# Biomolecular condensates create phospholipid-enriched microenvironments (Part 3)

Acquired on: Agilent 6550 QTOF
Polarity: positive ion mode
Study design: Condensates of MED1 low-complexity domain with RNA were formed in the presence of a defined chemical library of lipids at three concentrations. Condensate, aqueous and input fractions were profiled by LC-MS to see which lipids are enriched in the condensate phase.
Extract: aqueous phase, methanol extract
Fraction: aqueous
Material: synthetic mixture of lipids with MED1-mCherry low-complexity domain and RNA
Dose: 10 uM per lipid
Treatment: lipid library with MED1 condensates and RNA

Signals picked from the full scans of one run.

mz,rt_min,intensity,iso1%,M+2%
267.195,1.99,1.8e4,-,-
342.226,1.99,1.8e4,-,-
243.159,1.99,1.7e4,-,-
266.175,1.99,1.7e4,-,-
327.254,1.99,1.6e4,-,-
314.271,1.99,1.6e4,-,-
217.107,1.99,1.6e4,-,-
329.270,1.99,1.6e4,-,-
171.138,1.99,1.5e4,-,-
267.229,1.99,1.5e4,-,-
89.070,1.99,1.5e4,-,-
167.107,1.99,1.5e4,-,-
355.286,1.99,1.4e4,-,-
161.096,1.99,1.4e4,-,-
61.039,1.99,1.4e4,-,-
253.179,1.99,1.2e4,-,-
232.118,1.99,1.2e4,-,-
256.194,1.99,1.2e4,-,-
254.142,1.99,1.2e4,-,-
353.340,1.99,1.1e4,-,-
346.259,1.99,1.1e4,-,-
328.288,1.99,1.1e4,-,-
213.113,1.99,1.1e4,-,-
242.180,1.99,1.1e4,-,-
193.122,1.99,1.1e4,-,-
281.210,1.99,1.1e4,-,-
369.302,1.99,1.0e4,-,-
256.231,1.99,9.9e3,-,-
195.102,1.99,9.6e3,-,-
281.176,1.99,9.6e3,-,-
356.319,1.99,9.4e3,-,-
216.125,1.99,9.2e3,-,-
337.320,1.99,9.0e3,-,-
388.305,1.99,8.8e3,-,-
276.195,2.00,4.0e4,-,-
227.052,2.00,3.6e4,-,-
312.190,2.00,3.5e4,-,-
313.273,2.00,2.9e4,-,-
297.242,2.00,2.8e4,-,-
311.256,2.00,2.4e4,-,-
195.136,2.00,2.1e4,-,-
313.238,2.00,2.1e4,-,-
309.171,2.00,1.9e4,-,-
355.321,2.00,1.9e4,-,-
236.128,2.00,1.6e4,-,-
267.124,2.00,1.6e4,-,-
307.202,2.00,1.6e4,-,-
302.240,2.00,1.5e4,-,-
473.265,2.00,1.4e4,-,-
199.169,2.00,1.4e4,-,-
286.240,2.00,1.3e4,-,-
325.310,2.00,1.3e4,-,-
357.292,2.00,1.3e4,-,-
165.091,2.00,1.2e4,-,-
342.304,2.00,1.2e4,-,-
684.562,2.00,1.2e4,-,-
275.164,2.00,1.1e4,-,-
186.113,2.00,1.1e4,-,-
363.362,2.00,1.0e4,-,-
332.243,2.00,1.0e4,-,-
402.322,2.00,9.0e3,-,-
383.318,2.00,8.9e3,-,-
354.229,2.02,4.2e4,27,-
312.211,2.02,2.8e4,-,-
249.185,2.02,1.6e4,-,-
369.336,2.02,1.4e4,-,-
585.431,2.02,1.4e4,-,-
300.256,2.02,1.3e4,-,-
259.158,2.02,1.3e4,-,-
322.295,2.02,1.2e4,-,-
308.282,2.02,1.1e4,-,-
287.237,2.02,1.1e4,-,-
214.122,2.02,1.1e4,-,-
935.644,2.02,1.0e4,-,-
399.342,2.02,1.0e4,-,-
283.190,2.02,1.0e4,-,-
385.326,2.02,9.8e3,-,-
307.262,2.02,9.6e3,-,-
123.044,2.02,9.1e3,-,-
148.060,2.04,3.3e4,-,-
172.097,2.04,2.6e4,-,-
301.141,2.04,2.2e4,-,-
353.305,2.04,1.3e4,-,-
239.200,2.04,1.2e4,-,-
186.077,2.04,1.2e4,-,-
453.370,2.04,1.1e4,-,-
285.134,2.04,1.1e4,-,-
180.175,2.04,1.1e4,-,-
381.334,2.04,9.2e3,-,-
706.452,2.04,8.8e3,-,-
298.201,2.04,8.6e3,-,-
317.057,2.05,2.9e4,-,-
368.255,2.05,2.7e4,33,-
367.991,2.05,1.4e4,-,-
240.196,2.05,1.3e4,-,-
179.107,2.05,1.1e4,-,-
243.124,2.05,1.0e4,-,-
309.279,2.05,9.8e3,-,-
414.287,2.05,9.1e3,-,-
381.372,2.05,8.1e3,-,-
